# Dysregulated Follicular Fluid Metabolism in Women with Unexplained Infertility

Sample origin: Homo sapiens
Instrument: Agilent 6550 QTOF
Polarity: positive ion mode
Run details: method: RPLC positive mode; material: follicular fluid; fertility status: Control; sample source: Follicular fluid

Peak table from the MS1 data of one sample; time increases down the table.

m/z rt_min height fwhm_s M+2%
763.392 10.01 2.0e4 24 39
403.354 10.01 1.9e4 62 -
682.360 10.06 2.9e6 21 8
637.303 10.06 1.3e6 18 6
563.426 10.06 1.8e5 21 -
974.634 10.06 1.0e5 18 18
530.429 10.06 9.9e4 18 -
668.344 10.06 9.2e4 21 9
321.313 10.06 6.0e4 24 -
696.372 10.06 5.3e4 21 -
581.239 10.06 5.3e4 18 -
391.354 10.06 4.6e4 29 -
501.390 10.06 3.9e4 35 -
517.384 10.06 3.7e4 35 -
621.306 10.06 2.1e4 18 -
541.383 10.06 2.1e4 33 -
471.341 10.06 2.0e4 27 -
666.363 10.06 1.9e4 18 -
338.340 10.11 1.6e6 24 -
586.501 10.11 3.5e5 21 7
521.417 10.11 1.6e5 27 -
564.456 10.11 1.2e5 33 -
340.353 10.11 1.0e5 27 -
575.484 10.11 1.0e5 12 -
251.199 10.11 5.2e4 36 -
495.404 10.11 3.7e4 21 -
405.370 10.11 3.2e4 45 -
475.374 10.11 3.1e4 39 -
572.484 10.11 1.6e4 24 -
540.457 10.17 1.3e5 29 -
519.400 10.17 8.4e4 29 -
383.397 10.17 8.4e4 48 -
503.406 10.17 7.9e4 29 -
477.390 10.17 4.4e4 27 -
675.671 10.17 4.1e4 20 -
468.437 10.17 2.9e4 20 -
543.398 10.17 2.9e4 27 -
494.415 10.17 2.8e4 33 -
473.315 10.17 1.6e4 18 -
421.360 10.17 1.6e4 23 -
207.173 10.17 1.4e4 33 -
566.474 10.21 1.5e5 21 -
520.350 10.21 9.6e4 24 -
475.294 10.21 4.3e4 24 -
354.370 10.21 3.3e4 33 -
163.147 10.21 2.4e4 24 -
654.526 10.21 2.2e4 27 -
497.422 10.21 2.0e4 21 -
199.168 10.21 1.4e4 21 -
552.461 10.21 1.3e4 27 -
638.532 10.26 2.2e5 24 -
542.474 10.26 1.7e5 18 9
614.531 10.26 1.2e5 27 -
505.422 10.26 9.4e4 24 9
523.432 10.26 8.3e4 24 -
217.179 10.26 4.7e4 18 -
615.455 10.26 4.4e4 21 -
545.415 10.26 3.5e4 24 -
547.433 10.26 3.2e4 24 -
656.542 10.26 3.1e4 24 -
589.441 10.26 2.8e4 28 -
610.500 10.26 2.7e4 28 -
181.158 10.26 1.9e4 21 -
435.378 10.26 1.7e4 24 -
277.214 10.26 1.7e4 54 -
554.476 10.26 1.5e4 30 -
568.489 10.31 2.4e5 18 -
577.480 10.31 2.0e5 30 -
617.472 10.31 1.9e5 21 -
464.371 10.31 9.5e4 21 -
592.487 10.31 8.1e4 21 -
558.460 10.31 7.6e4 21 -
591.458 10.31 7.1e4 24 -
603.517 10.31 6.6e4 15 -
419.313 10.31 6.1e4 21 -
593.477 10.31 6.0e4 30 -
636.516 10.31 5.5e4 24 -
584.259 10.31 5.2e4 30 -
626.532 10.31 4.1e4 15 -
470.416 10.31 2.3e4 21 -
435.344 10.31 2.1e4 24 -
529.421 10.31 1.6e4 27 -
640.548 10.36 8.2e5 18 -
585.267 10.36 1.7e5 33 7
299.137 10.36 1.2e5 39 -
279.230 10.36 1.1e5 36 -
369.349 10.36 9.2e4 26 4
612.516 10.36 9.2e4 27 -
595.493 10.36 8.0e4 21 -
594.501 10.36 6.3e4 24 -
549.449 10.36 2.7e4 27 -
617.548 10.36 2.4e4 30 -
366.370 10.36 2.3e4 26 -
337.344 10.36 2.3e4 24 -
297.240 10.36 2.1e4 24 -
383.329 10.36 1.4e4 30 -
642.564 10.41 1.2e6 18 9
619.489 10.41 3.6e5 18 -
281.246 10.41 8.8e4 21 -
579.494 10.41 8.6e4 30 11
618.498 10.41 6.0e4 15 -
628.547 10.41 5.9e4 18 -
557.453 10.41 4.8e4 30 -
573.447 10.41 4.7e4 24 -
263.235 10.41 4.4e4 27 -
317.266 10.41 2.3e4 39 -
245.225 10.41 2.2e4 36 -
299.256 10.41 2.0e4 24 -
253.251 10.41 1.8e4 21 -
548.461 10.41 1.7e4 21 -
550.475 10.41 1.7e4 24 -
635.462 10.41 1.4e4 15 -
620.520 10.46 3.6e5 18 -
575.464 10.46 1.2e5 21 -
570.504 10.46 6.8e4 27 28
533.452 10.46 5.0e4 21 -
516.424 10.46 3.9e4 27 -
551.465 10.46 3.7e4 24 -
597.445 10.46 2.8e4 21 -
385.344 10.46 2.1e4 21 -
606.505 10.46 1.8e4 15 -
596.521 10.52 2.0e5 21 -
492.401 10.52 4.9e4 18 -
599.461 10.52 3.6e4 18 -
492.435 10.52 2.0e4 18 -
472.433 10.52 1.7e4 18 -
409.380 10.52 1.7e4 27 -
582.506 10.52 1.4e4 30 -
622.537 10.56 4.5e5 18 -
559.468 10.56 1.1e5 33 -
616.546 10.56 5.7e4 30 -
368.422 10.56 5.0e4 24 -
165.090 10.56 2.6e4 21 -
608.519 10.56 2.2e4 15 -
553.480 10.56 2.0e4 18 -
673.524 10.56 1.8e4 27 -
584.519 10.56 1.6e4 24 -
517.456 10.56 1.6e4 27 -
368.385 10.56 1.4e4 24 -
862.619 10.56 1.4e4 21 -
624.553 10.61 3.3e5 18 29
598.537 10.61 2.5e5 18 9
430.377 10.61 1.9e5 18 -
429.370 10.61 1.7e5 21 -
561.484 10.61 1.3e5 21 10
431.383 10.61 9.2e4 18 -
576.467 10.61 7.7e4 24 -
601.476 10.61 2.7e4 21 -
610.535 10.61 2.2e4 21 -
545.486 10.61 1.8e4 27 -
602.509 10.61 1.7e4 15 -
535.466 10.61 1.4e4 24 -
531.406 10.66 2.3e5 18 9
604.526 10.66 1.4e5 15 -
544.455 10.66 1.2e5 18 7
520.505 10.66 2.4e4 18 15
581.450 10.66 2.2e4 15 -
581.512 10.66 1.8e4 15 -
697.521 10.66 1.6e4 20 -
509.500 10.66 1.4e4 18 -
355.282 10.66 1.3e4 20 -
675.540 10.71 2.5e5 20 10
592.459 10.71 1.2e5 18 -
606.540 10.71 6.3e4 15 -
568.424 10.71 5.6e4 15 11
723.536 10.71 4.9e4 22 -
701.557 10.76 9.2e5 19 -
689.555 10.76 1.1e5 19 10
582.589 10.76 8.4e4 16 8
452.479 10.76 5.5e4 16 -
586.434 10.76 1.9e4 19 -
658.592 10.76 1.7e4 15 -
800.573 10.76 1.4e4 19 -
703.572 10.81 4.0e6 18 11
537.533 10.81 6.2e5 16 6
725.553 10.81 2.0e5 16 26
730.535 10.81 7.6e4 15 -
572.485 10.81 5.1e4 16 -
282.278 10.81 4.8e4 21 -
774.559 10.81 3.2e4 16 -
798.559 10.81 3.0e4 16 -
740.518 10.81 2.9e4 15 -
466.495 10.81 2.3e4 15 -
379.352 10.81 2.2e4 24 -
716.523 10.81 1.8e4 18 -
751.563 10.81 1.6e4 13 -
776.571 10.81 1.5e4 21 -
729.587 10.86 3.1e5 18 -
756.550 10.86 2.1e5 15 -
610.620 10.86 3.3e4 15 -
754.534 10.86 3.2e4 15 -
706.534 10.86 2.8e4 15 -
764.519 10.86 2.3e4 15 -
717.584 10.86 2.3e4 18 -
281.293 10.86 1.8e4 18 -
748.527 10.86 1.3e4 12 -
708.509 10.92 1.1e6 16 10
565.564 10.92 2.5e5 19 7
780.549 10.92 1.7e5 22 -
184.072 10.92 1.3e5 19 -
